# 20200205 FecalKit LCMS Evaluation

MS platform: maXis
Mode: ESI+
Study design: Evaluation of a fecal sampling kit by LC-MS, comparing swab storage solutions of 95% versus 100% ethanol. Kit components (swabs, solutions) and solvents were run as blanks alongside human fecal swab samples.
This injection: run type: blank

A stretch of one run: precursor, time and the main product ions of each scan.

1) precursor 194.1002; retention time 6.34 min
- DOMINANT: 194.0976
- MINOR: 135.0215, 173.0806, 107.0262, 183.0286, 150.8457, 169.9638, 165.0249, 151.0260, 153.9555, 130.9782, 183.0110, 94.9148, 81.9962, 169.9272, 108.9358, 157.0073
- TRACE: 164.0116

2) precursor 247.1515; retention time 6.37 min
- DOMINANT: 124.0608
- MINOR: 247.1512, 190.0950, 164.9367, 206.1227, 221.1410, 166.9541, 189.0385, 157.0269, 186.9819, 212.1313, 161.9460, 111.0893, 165.0623, 176.1004, 195.0570, 107.0328
- TRACE: 119.0634

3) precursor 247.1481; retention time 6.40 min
- DOMINANT: 124.0599
- MINOR: 107.0337, 125.0657, 165.0906, 179.0165, 212.1241, 187.0978, 216.0500, 103.9843, 189.0012, 206.1190, 156.8656, 186.8178
- TRACE: 185.1119, 198.8585, 148.0621, 228.0170, 195.0171

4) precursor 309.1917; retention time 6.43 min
- DOMINANT: 309.1948
- MINOR: 217.0880, 235.8652, 283.8775, 155.0844, 307.2230, 175.0667, 189.0160, 307.1404, 194.1125, 249.9767, 99.0499, 125.0350, 284.8666, 307.2985, 123.0905, 191.0895, 288.0029

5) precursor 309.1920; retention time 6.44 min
- DOMINANT: 309.1927
- TRACE: 221.1343, 80.9166, 273.9693, 125.1078, 181.8547, 268.3080, 228.9079, 288.9179, 135.0124, 107.0606, 283.0331, 138.9955, 142.0941, 281.1682, 133.0380, 163.0469, 165.0345

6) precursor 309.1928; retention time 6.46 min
- DOMINANT: 309.1926
- MINOR: 246.1372, 261.1489
- TRACE: 202.9684, 111.0221, 206.0261, 242.9118, 283.1482, 149.0383, 95.0186, 122.0214, 194.0618, 80.9145, 83.0525, 109.0770, 221.1323, 109.0365, 120.9828

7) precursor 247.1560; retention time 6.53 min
- DOMINANT: 124.0610
- MINOR: 247.1539, 148.0663, 218.8403, 194.1127, 114.9478, 224.1271, 203.1196, 125.8609, 124.9408, 237.0114, 125.0687, 144.9013, 156.0563, 222.8797, 207.1261, 240.8943
- TRACE: 224.9202

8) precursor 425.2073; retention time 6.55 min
- DOMINANT: 425.2085
- MINOR: 324.3140, 386.7432, 370.0808, 311.2146, 387.0342, 309.2573, 371.9697, 295.0464, 413.7837, 96.8929, 179.0503, 215.0704, 80.9144, 224.8031, 311.1360, 363.1642, 295.1845

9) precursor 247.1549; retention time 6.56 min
- DOMINANT: 124.0611
- MINOR: 203.1202, 221.1412, 189.0938, 206.1244, 125.0639, 148.0629, 194.1199, 199.9320, 176.1011, 185.1062, 83.0549, 188.9380, 116.0123, 80.9172
- TRACE: 151.0185, 112.0837, 160.8784

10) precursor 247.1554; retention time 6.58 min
- DOMINANT: 124.0610
- MINOR: 221.1327, 212.1266, 194.1161, 83.0287
- TRACE: 117.0207, 218.0684, 203.1232, 222.1335, 220.1504, 101.0319, 185.1117, 206.1241, 147.0320, 148.0598, 172.9923, 205.9381, 139.0498

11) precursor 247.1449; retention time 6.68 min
- DOMINANT: 124.0610
- MINOR: 247.1481, 125.0645, 203.1246, 148.0614, 212.1279, 107.0580, 158.9114, 141.0674
- TRACE: 209.0566, 116.9617, 194.1190, 207.7975, 158.9720, 166.9565, 176.8704, 189.1097, 233.8845

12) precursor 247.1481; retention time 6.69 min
- DOMINANT: 124.0625
- MINOR: 125.0617, 148.0634, 247.1459, 190.0134, 206.1184, 165.0914, 206.0771, 200.1084
- TRACE: 224.0645, 197.0189, 212.1295, 204.1170, 164.0842, 213.1278, 221.1376, 206.7991

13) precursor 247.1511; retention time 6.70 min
- DOMINANT: 124.0601
- MINOR: 194.1110, 247.1548, 206.1262, 148.0692, 197.1025, 83.0298, 165.0898, 162.0773, 149.0031, 166.9531, 212.1275, 213.0363, 207.1264, 211.0502, 125.0662, 204.8716, 167.0143

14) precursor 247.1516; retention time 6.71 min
- DOMINANT: 124.0617
- MAJOR: 125.0631
- MINOR: 247.1505, 221.1350, 85.0704, 231.1211, 206.1215, 244.1433
- TRACE: 211.1249, 113.9414, 197.9101, 194.1118, 80.9169, 203.0859, 149.0551, 100.9450, 125.9924, 130.8626

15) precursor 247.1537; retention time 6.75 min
- DOMINANT: 124.0614
- MINOR: 212.1274, 221.1333, 125.0632, 203.1195, 148.0667, 190.0985, 206.1215, 235.1534, 202.9281, 186.9876, 158.9930, 194.0271, 106.0576, 108.0352
- TRACE: 176.2206, 85.0681, 241.9244

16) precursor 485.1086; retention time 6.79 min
- DOMINANT: 485.1095
- MINOR: 405.4857, 107.9373, 393.7454, 483.2461, 286.8759, 138.9819, 380.0505, 339.1726, 97.0349, 136.9916, 236.8940
- TRACE: 212.9030, 397.2914, 193.0598, 205.0620, 414.9822, 440.7361

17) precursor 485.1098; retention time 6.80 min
- DOMINANT: 485.1093
- TRACE: 462.0152, 128.9310, 483.2620, 427.1579, 469.8395, 137.0328, 225.0637, 80.9149, 371.4366, 341.9225, 441.0063, 475.8342, 107.0631, 121.0742, 357.9612, 422.1875, 161.0020

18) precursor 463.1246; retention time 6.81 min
- DOMINANT: 223.0491, 297.0734
- MAJOR: 207.0122, 281.0370, 225.0265, 299.0497, 282.0362, 224.0455, 208.0176
- MINOR: 355.0590, 371.0963, 372.0910, 190.9795, 266.9999, 167.0391, 283.0360, 300.0507, 226.0276

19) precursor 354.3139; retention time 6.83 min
- DOMINANT: 331.2963
- MINOR: 354.3130, 313.2778, 165.0383, 216.0588, 80.9147, 212.8754, 129.0466, 270.8887, 313.1931, 85.0166, 97.0387, 237.1257, 301.1696, 295.1100, 225.8195, 231.0018, 298.1253

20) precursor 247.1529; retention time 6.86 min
- DOMINANT: 124.0602
- MINOR: 125.0623, 185.1084, 148.0669, 206.1267, 212.1269, 217.8971, 221.1294, 160.9684
- TRACE: 212.0477, 117.9708, 203.1195, 106.0581, 127.0418, 176.1038, 165.0941, 131.0342, 190.8495

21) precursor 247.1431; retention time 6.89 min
- DOMINANT: 124.0615
- MINOR: 212.1299, 125.0632, 165.0909, 148.0623, 190.0950, 222.1352
- TRACE: 83.0575, 222.8935, 185.1005, 140.9745, 189.0981, 137.0666, 221.1359, 116.9395, 155.9265, 203.1216, 162.0836

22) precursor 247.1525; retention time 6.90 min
- DOMINANT: 124.0612
- MINOR: 247.1532, 148.0702, 125.0668, 203.1225, 133.0671, 189.0865, 206.1188
- TRACE: 163.0794, 163.9369, 222.1334, 185.1151, 221.1315, 176.0996, 83.0304, 241.9511, 194.1078, 97.0713

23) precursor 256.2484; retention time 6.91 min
- DOMINANT: 256.2491
- MINOR: 211.1217, 88.0430, 82.9123, 109.0369, 127.9829, 232.1179, 148.9861, 139.0497, 154.9949, 225.1244
- TRACE: 191.1190, 220.1258, 80.9156, 168.8380, 95.0568, 239.1038, 84.9295

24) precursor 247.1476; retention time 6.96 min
- DOMINANT: 124.0606
- MINOR: 203.1262, 221.1319, 148.0627, 212.1291, 125.0649
- TRACE: 185.1170, 123.9547, 176.1037, 204.1181, 205.1153, 210.0471, 166.9562, 243.8971, 205.0669, 167.0450, 180.0974, 175.0288

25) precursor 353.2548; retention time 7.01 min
- DOMINANT: 331.2955, 353.2551
- MINOR: 99.0309, 295.2708, 313.2841, 286.8553, 292.8253, 80.9210, 83.0547, 266.2371, 351.2035, 133.0752, 335.2871, 125.9999, 333.2971, 346.2751, 94.9752, 323.9628

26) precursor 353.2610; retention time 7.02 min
- DOMINANT: 331.2950
- MAJOR: 313.2805, 332.2988, 353.2580, 101.0124
- MINOR: 99.0331, 113.0525, 82.9131, 103.0301, 127.0731, 90.9464, 236.1157, 251.1150, 147.0629, 275.2292, 338.9876, 85.0161, 291.0072

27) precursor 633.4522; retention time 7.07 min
- DOMINANT: 633.4552
- MINOR: 81.0400, 269.0036, 608.5958, 150.0449, 80.0221, 439.9417, 283.1198, 85.0682, 168.9109, 596.7216, 631.3246, 459.1371, 620.5340, 329.0093, 550.9636, 189.0477, 417.2825

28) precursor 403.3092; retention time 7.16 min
- DOMINANT: 403.3134
- MINOR: 117.9331, 360.9768, 401.2021, 196.9984, 380.7205, 123.0527, 125.0701, 401.2907, 115.0062, 126.9407, 269.0822, 326.0949, 359.8239, 385.0400, 283.1471, 115.9348, 341.1564

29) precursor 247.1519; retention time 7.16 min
- DOMINANT: 124.0605
- MINOR: 247.1507, 148.0615, 125.0675, 207.1305, 212.1253, 203.1190, 165.0912
- TRACE: 123.9648, 221.1327, 159.0736, 80.9151, 189.0908, 233.9046, 118.9586, 240.9251, 132.9577, 189.0640

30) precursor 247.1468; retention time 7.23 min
- DOMINANT: 124.0613
- MINOR: 212.1325, 125.0640, 176.1022, 221.1308, 185.1094, 194.1125, 203.1216, 148.0625, 100.9449, 165.0908
- TRACE: 162.0815, 206.9925, 147.0594, 158.0639, 204.1231, 86.0733, 166.9879

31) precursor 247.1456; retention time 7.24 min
- DOMINANT: 124.0608
- MINOR: 221.1339, 125.0596, 203.1176, 176.0992, 206.1160, 212.1268
- TRACE: 194.1155, 174.0766, 183.0953, 201.1166, 186.0992, 131.0638, 222.1309, 143.0263, 189.0945, 139.1252, 165.0936

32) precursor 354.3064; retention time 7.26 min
- DOMINANT: 331.2916, 354.3107
- MAJOR: 113.0505
- MINOR: 313.2811, 99.0321, 352.2096, 93.0105, 338.0439, 120.0627, 331.3571, 252.2173, 117.0461, 311.2630, 121.0226, 189.0529, 255.0280, 314.2861, 332.2923

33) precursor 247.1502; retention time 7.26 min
- DOMINANT: 124.0609
- MINOR: 148.0641, 247.1504, 212.1288, 125.0628, 221.1295, 194.1127, 206.1256
- TRACE: 189.0972, 176.1023, 204.0331, 207.1085, 178.0977, 165.0944, 106.0585, 230.1312, 145.9403, 185.9704

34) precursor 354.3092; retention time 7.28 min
- DOMINANT: 331.2920
- MAJOR: 354.3067
- MINOR: 101.0144, 99.0352, 137.0703, 332.2972, 129.0486, 295.2700, 179.9874, 85.0704, 195.1197, 293.8014, 257.1927, 251.1987, 149.9957, 240.9797, 351.2779, 229.1460

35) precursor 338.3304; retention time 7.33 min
- DOMINANT: 338.3318
- MINOR: 321.2991, 322.3039, 137.1090, 245.2025, 254.8161, 207.0583, 297.0489, 295.1540, 86.0299, 171.0943, 123.0920, 238.0598, 243.8272, 303.2893, 219.0801, 167.0455, 268.2549

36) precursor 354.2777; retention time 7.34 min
- DOMINANT: 331.2935
- MAJOR: 313.2757, 131.0635
- MINOR: 354.2822, 80.9158, 314.2798, 129.0480, 332.2920, 164.8835, 319.2852, 315.1345, 297.1240, 184.1363, 127.0717, 94.9854, 114.0649, 215.0845, 151.1264

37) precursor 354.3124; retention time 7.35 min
- DOMINANT: 331.2930
- MAJOR: 354.3077, 313.2760, 332.2964
- MINOR: 83.0539, 113.0503, 295.2731, 349.3078, 285.8894, 76.9726, 97.0736, 137.0347, 269.1221, 316.2694, 226.9378, 352.1680, 152.9727, 222.0713

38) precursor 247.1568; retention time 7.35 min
- DOMINANT: 124.0609
- MINOR: 247.1546, 203.1187, 125.0646, 189.0910, 212.1291, 165.0899, 185.1083, 100.9430
- TRACE: 221.1250, 176.1034, 149.0720, 107.9379, 218.1728, 225.0968, 206.1197, 206.8042, 123.0700

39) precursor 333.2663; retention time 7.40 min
- DOMINANT: 333.2667
- MINOR: 217.0769, 218.8483, 189.0201, 331.2150, 276.9189, 94.9877, 219.9343, 222.0832, 326.9661, 125.9609, 280.8874, 312.9667, 214.9171, 270.8695, 130.0441
- TRACE: 206.0815, 213.8586

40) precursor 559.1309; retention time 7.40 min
- DOMINANT: 559.1284
- MINOR: 295.1442, 557.3452, 184.9684, 523.2257, 499.1815, 217.1717, 292.2932, 133.0791, 197.0998, 326.7234, 383.1467, 258.2933, 364.0514, 279.1444, 347.1275, 315.2195, 460.3323

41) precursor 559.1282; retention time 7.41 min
- DOMINANT: 559.1341
- MINOR: 225.0283, 373.0774
- TRACE: 223.0778, 534.2677, 226.0387, 394.2214, 333.0830, 161.0758, 350.9776, 221.0964, 96.8918, 164.9342, 233.0589, 557.2390, 197.0030, 299.0615, 149.0242

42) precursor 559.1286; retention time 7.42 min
- DOMINANT: 559.1298
- TRACE: 301.2011, 123.0139, 373.0887, 372.0884, 557.2864, 302.2035, 357.0569, 556.2704, 371.0908, 545.3115, 226.0554, 333.9911, 241.1019, 251.1037, 198.0609, 377.1012, 517.8022

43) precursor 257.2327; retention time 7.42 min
- DOMINANT: 257.2325
- MINOR: 89.0311, 103.0461, 80.9157, 177.1376, 85.0700, 128.9300, 199.0033, 81.0414, 95.0580, 143.0779, 201.1687, 82.9130, 154.0011, 159.1151, 213.2231, 198.9825, 97.0749

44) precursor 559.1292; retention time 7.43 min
- DOMINANT: 559.1295
- TRACE: 301.2012, 373.0949, 224.0478, 302.2020, 557.2433, 557.2964, 374.0978, 372.0969, 299.0487, 301.0406, 80.9202, 225.0458, 209.0083, 371.0888, 243.0650, 123.0185, 299.0792

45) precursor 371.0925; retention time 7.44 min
- DOMINANT: 355.0630
- MAJOR: 266.9857, 285.0010, 356.0597
- MINOR: 369.1945, 357.0608, 288.9196, 251.9634, 346.6776, 224.0782, 75.0131, 108.0291, 80.9175, 169.0665, 237.0925, 123.0130, 261.1694, 343.0647

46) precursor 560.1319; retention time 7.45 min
- DOMINANT: 560.1319
- MINOR: 80.9179, 301.2052, 367.0692, 230.1273, 366.8985
- TRACE: 429.3622, 393.2514, 255.0394, 356.0726, 524.8669, 504.6037, 463.2608, 524.5115, 557.5255, 215.0474, 427.1445, 209.0639

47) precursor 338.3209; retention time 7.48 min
- DOMINANT: 313.1967, 97.0353, 279.1419, 137.0274, 277.1677, 207.1919
- MAJOR: 86.0293, 201.9676, 101.0300, 123.0911, 282.2575, 113.1085, 331.2007, 132.0444, 229.1002, 271.0011, 109.0739, 125.0694

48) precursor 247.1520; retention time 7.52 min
- DOMINANT: 124.0614
- MINOR: 247.1517, 125.0656, 165.0900
- TRACE: 148.0618, 212.1297, 203.1222, 80.9175, 147.0349, 185.1134, 224.1514

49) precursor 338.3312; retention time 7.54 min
- DOMINANT: 338.3331
- MINOR: 80.9151, 321.3013, 322.3089, 83.0534, 109.0709, 123.0170, 184.8690, 161.0116, 128.0820, 125.9643, 336.1443, 287.2566, 99.0859, 137.0357, 279.1847, 303.2854, 272.8631

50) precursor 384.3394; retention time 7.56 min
- DOMINANT: 338.3353
- MAJOR: 339.3318
- MINOR: 80.9160, 114.0665, 123.0137, 112.0927, 137.0339, 97.0747, 109.0719, 111.0919, 117.0149, 339.2095, 199.0983, 241.0900, 281.0307, 327.7243, 382.3236, 121.0358

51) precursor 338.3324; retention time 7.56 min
- DOMINANT: 338.3318
- MINOR: 321.2988, 123.0528, 97.0715, 97.0319, 303.2846, 95.0507, 231.1159, 322.3233, 109.0679, 81.0363, 123.0983, 279.1482, 109.0367, 290.8818, 137.0318
- TRACE: 319.2660, 83.0531

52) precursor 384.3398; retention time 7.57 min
- DOMINANT: 338.3331
- MINOR: 321.3022, 339.3386, 123.0145, 128.0824, 382.1841, 100.0472, 167.0525, 167.1221, 184.1495
- TRACE: 83.0501, 167.0815, 327.1505, 114.0623, 240.2127, 285.9373, 195.1548, 375.2151

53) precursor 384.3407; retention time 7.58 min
- DOMINANT: 338.3302
- MINOR: 339.3391, 322.3103, 123.0153, 164.0549, 226.1995, 142.1045, 83.0574, 80.9136, 237.0963, 167.0073, 197.1680, 250.0847, 111.0534, 111.0889, 212.1894
- TRACE: 227.0436, 338.2732

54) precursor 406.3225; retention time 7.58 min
- DOMINANT: 406.3250
- MINOR: 360.3135, 279.0973, 80.9173, 341.2018, 163.0477, 291.9887, 253.0195, 290.0969, 192.9238
- TRACE: 135.0157, 349.1984, 123.0143, 278.1289, 349.2268, 279.0702, 283.2037, 387.2776

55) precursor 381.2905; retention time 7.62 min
- DOMINANT: 381.2923
- MAJOR: 338.3336
- MINOR: 267.1009, 80.9174, 255.1114, 379.1566, 97.0696, 145.0209, 181.0059, 279.2027, 295.0584, 363.3228, 215.1284, 224.0858, 123.0037, 314.0113, 83.0531, 268.2531

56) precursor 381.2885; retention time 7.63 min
- DOMINANT: 381.2896
- MINOR: 338.3312, 379.1611, 157.1058, 335.2045, 81.0412, 341.0759, 83.0300, 323.1318, 111.0116, 184.0533, 239.0604, 123.0135, 293.1562, 347.1365, 228.9072, 207.8674, 265.0892

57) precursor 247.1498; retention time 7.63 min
- DOMINANT: 124.0607
- MINOR: 206.1208, 247.1477, 165.0927, 148.0610, 125.0656
- TRACE: 220.9000, 212.1254, 221.1384, 83.0266, 218.0744, 230.1198, 222.1289

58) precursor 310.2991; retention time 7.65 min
- DOMINANT: 310.3000
- MINOR: 275.2610, 293.2697, 82.9124, 149.1105, 100.0476, 81.0363, 184.8712, 142.9146, 178.1468, 210.8656, 135.0952, 158.9558, 235.0766, 285.9142, 165.0370, 173.0360, 296.1390

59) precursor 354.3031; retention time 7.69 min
- DOMINANT: 331.2914
- MAJOR: 354.3048, 313.2810, 332.3005
- MINOR: 333.2852, 99.0325, 113.0489, 143.0643, 314.2860, 226.9349, 113.0192, 78.9921, 212.1642, 129.0483, 312.8697, 200.8431, 295.2654, 97.0696

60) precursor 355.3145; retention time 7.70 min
- DOMINANT: 331.2900
- MAJOR: 313.2847, 332.2902
- MINOR: 355.3163, 76.9730, 74.9949, 145.0725, 80.9151, 127.0667, 226.9392, 99.0335, 101.0124, 314.2865, 181.0739, 127.0867, 79.0244, 97.0720, 234.1626
